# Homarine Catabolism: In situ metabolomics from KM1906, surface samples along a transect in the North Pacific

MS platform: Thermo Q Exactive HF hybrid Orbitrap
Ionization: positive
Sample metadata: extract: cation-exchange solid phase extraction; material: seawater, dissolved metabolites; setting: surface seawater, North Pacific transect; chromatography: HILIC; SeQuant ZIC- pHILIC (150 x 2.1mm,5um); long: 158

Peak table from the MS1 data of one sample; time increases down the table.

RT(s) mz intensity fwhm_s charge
1228 338.870 2.7e4 226 -
1228 362.928 2.2e4 36 -
1229 111.117 2.2e4 106 -
1230 200.968 2.3e4 31 -
1230 373.946 1.6e4 41 -
1233 279.159 7.3e4 550 -
1234 346.982 1.7e4 31 -
1234 86.061 1.1e5 102 -
1234 85.077 5.5e4 15 -
1234 96.053 3.8e4 99 -
1234 144.081 3.4e4 14 -
1234 103.087 3.1e4 9 -
1234 97.051 2.8e4 19 -
1234 86.097 2.3e4 21 -
1234 148.112 2.1e4 42 -
1234 274.937 1.9e4 24 -
1234 179.064 1.8e4 26 -
1234 252.928 1.6e4 13 -
1235 236.072 1.1e5 122 1
1235 95.061 9.3e4 16 -
1235 97.040 6.9e4 19 -
1235 85.051 6.6e4 17 -
1235 111.067 6.1e4 215 -
1235 219.047 6.0e4 113 -
1235 96.056 5.9e4 12 -
1235 84.056 5.4e4 115 -
1235 120.056 5.3e4 13 -
1235 127.073 4.1e4 19 -
1235 159.022 4.0e4 7 -
1235 137.057 4.0e4 6 -
1235 123.055 3.8e4 22 -
1235 69.045 3.6e4 24 -
1235 108.045 2.8e4 17 -
1235 73.040 2.7e4 34 -
1235 70.041 2.6e4 13 -
1235 188.128 2.4e4 130 -
1235 164.971 2.0e4 47 -
1235 333.055 1.7e4 7 -
1236 171.101 2.8e4 49 -
1236 115.050 2.3e4 87 -
1236 127.087 2.3e4 73 -
1236 380.859 2.1e4 32 -
1236 157.122 2.0e4 136 -
1236 195.088 1.8e4 13 -
1236 150.091 1.6e4 35 -
1237 96.958 9.3e4 154 -
1237 159.030 6.6e4 180 -
1237 226.053 6.1e4 278 -
1237 135.102 4.5e4 129 -
1237 127.075 3.3e4 72 -
1237 126.066 3.1e4 264 -
1237 175.054 2.6e4 35 -
1237 123.080 2.3e4 14 -
1237 125.082 1.9e4 93 -
1237 232.114 1.9e4 25 -
1237 265.177 1.9e4 148 -
1237 334.089 1.7e4 31 -
1237 367.094 1.6e4 15 -
1237 188.948 1.6e4 72 -
1238 170.027 9.4e4 441 -
1238 77.039 5.2e4 44 -
1238 71.050 2.2e4 124 -
1238 358.918 1.7e4 13 -
1238 120.081 1.7e4 7 -
1238 120.072 1.7e4 36 -
1239 142.996 2.6e4 104 -
1239 156.077 1.8e4 8 -
1240 229.072 8.0e4 331 -
1241 213.077 2.8e4 12 -
1241 153.127 2.1e4 48 -
1241 136.076 2.1e4 35 -
1241 202.144 2.0e4 132 -
1242 122.060 2.4e4 18 -
1242 227.252 1.9e4 18 -
1242 314.886 1.8e4 59 -
1243 178.122 1.8e4 75 -
1244 93.022 7.7e4 311 -
1244 109.065 2.4e4 20 -
1244 218.984 1.8e4 132 -
1245 223.096 6.0e4 460 -
1245 107.071 3.2e4 167 -
1245 130.061 2.7e4 41 -
1245 172.097 1.9e4 16 -
1246 217.089 9.4e4 320 -
1246 95.019 3.5e4 46 -
1246 122.071 3.4e4 102 -
1246 440.906 1.8e4 27 -
1246 367.094 1.8e4 6 -
1246 172.116 1.8e4 52 -
1247 274.274 2.0e4 42 -
1247 137.096 2.0e4 4 -
1247 227.255 1.8e4 12 -
1247 313.996 1.7e4 8 -
1247 182.027 1.6e4 34 -
1247 280.911 1.6e4 12 -
1247 166.050 1.6e4 41 -
1247 135.066 1.7e4 76 -
1248 210.930 2.1e4 94 -
1248 353.905 1.6e4 32 -
1249 170.154 1.7e4 80 -
1250 261.121 1.6e4 38 -
1251 236.113 5.7e4 223 -
1252 74.061 8.6e4 339 -
1252 358.918 2.0e4 8 -
1252 151.096 2.0e4 104 -
1252 213.279 1.9e4 13 -
1252 129.066 1.7e4 25 -
1254 77.039 5.7e4 78 -
1254 155.107 4.4e4 133 -
1254 358.877 1.7e4 10 -
1254 383.876 1.7e4 9 -
1255 246.099 2.8e4 157 -
1255 174.112 2.1e4 59 -
1256 227.251 1.7e4 8 -
1257 352.909 1.6e4 13 -
1258 143.107 3.0e4 98 -
1258 215.164 2.0e4 92 -
1258 198.949 1.6e4 42 -
1259 362.928 2.2e4 29 -
1259 340.882 2.2e4 20 -
1260 195.121 2.0e4 12 -
1260 150.091 1.9e4 9 -
1261 165.091 1.6e4 8 -
1262 233.112 1.2e5 179 1
1263 96.958 8.6e4 62 -
1263 160.023 5.3e4 100 -
1263 506.852 1.8e4 9 -
1264 211.169 2.0e4 30 -
1264 367.094 1.7e4 7 -
1266 212.212 1.9e4 70 -
1267 421.873 1.6e4 39 -
1268 124.040 2.0e4 25 -
1269 313.996 1.6e4 23 -
1270 181.939 2.9e4 14 -
1270 202.143 2.2e4 51 -
1270 143.154 2.0e4 48 -
1271 124.097 2.4e4 66 -
1271 127.087 2.2e4 35 -
1271 111.044 2.2e4 52 -
1271 336.859 1.7e4 25 -
1272 259.916 2.0e4 25 -
1272 130.065 1.6e4 10 -
1273 323.910 1.6e4 25 -
1274 462.146 2.1e4 25 -
1274 456.883 1.6e4 7 -
1275 182.027 1.8e4 8 -
1275 81.070 1.8e4 11 -
1275 362.928 1.7e4 7 -
1275 165.091 1.6e4 13 -
1276 109.101 4.0e4 214 -
1276 124.041 2.6e4 25 -
1276 148.112 2.1e4 41 -
1277 210.196 1.8e4 30 -
1277 173.081 1.7e4 63 -
1277 380.858 1.7e4 21 -
1278 60.058 1.8e4 43 -
1278 229.199 1.6e4 34 -
1279 97.051 2.2e4 13 -
1279 346.982 2.1e4 58 -
1279 108.045 2.1e4 50 -
1279 314.886 2.0e4 15 -
1279 137.057 1.9e4 7 -
1279 140.107 1.7e4 33 -
1281 141.091 3.2e4 72 -
1281 306.852 1.6e4 7 -
1282 91.042 6.0e4 461 -
1282 211.096 2.8e4 93 -
1282 227.256 1.8e4 28 -
1282 300.928 1.7e4 52 -
1284 157.086 1.9e4 72 -
1284 193.095 1.6e4 18 -
1284 232.114 1.6e4 5 -
1287 230.065 3.8e4 216 -
1287 70.041 1.8e4 18 -
1287 198.949 1.6e4 14 -
1288 125.096 2.8e4 124 -
1288 213.279 1.7e4 16 -
1288 102.055 1.6e4 30 -
1288 139.112 3.0e4 205 -
1288 151.096 1.9e4 40 -
1288 128.082 1.7e4 23 -
1289 127.112 2.2e4 50 -
1291 234.133 2.1e4 56 -
1294 75.100 1.2e5 12 -
1294 117.102 2.1e4 108 -
1294 100.025 2.0e4 77 -
1294 125.060 1.7e4 20 -
1295 97.065 3.7e4 38 -
1295 198.944 2.1e4 102 -
1295 320.884 1.7e4 42 -
1296 129.077 2.3e4 103 -
1296 216.159 1.8e4 79 -
1296 67.042 1.7e4 29 -
1297 274.274 1.7e4 7 -
1297 412.888 1.7e4 35 -
1297 301.884 1.6e4 20 -
1299 227.252 1.7e4 21 -
1299 213.279 1.7e4 23 -
1299 214.905 1.6e4 23 -
1300 124.040 1.7e4 11 -
1301 153.091 3.3e4 110 -
1302 294.972 2.1e4 123 -
1302 101.079 1.7e4 39 -
1303 103.087 2.7e4 11 -
1305 316.188 2.3e4 36 -
1305 298.902 2.3e4 132 -
1306 261.121 1.6e4 17 -
1307 152.128 2.7e4 128 -
1307 506.852 1.8e4 46 -
1308 87.056 4.4e4 230 -
1308 227.253 2.0e4 12 -
1308 404.859 1.7e4 15 -
1309 72.045 1.9e4 46 -
1309 522.873 1.7e4 9 -
1311 61.048 2.4e4 135 -
1312 107.086 3.9e4 48 -
1312 210.930 2.3e4 7 -
1312 81.070 1.8e4 34 -
1313 142.004 4.3e4 89 -
1313 123.117 3.7e4 124 -
1314 149.060 5.8e4 479 -
1314 181.122 3.6e4 53 -
1314 129.091 3.0e4 130 -
1314 130.958 1.9e4 90 -
1316 115.095 5.2e4 555 -
1316 139.075 2.1e4 355 -
1316 373.946 1.8e4 6 -
1316 356.279 1.8e4 14 -
1316 69.045 1.7e4 6 -
1316 256.983 1.6e4 6 -
1316 186.149 2.7e4 167 -
1316 185.117 2.6e4 30 -
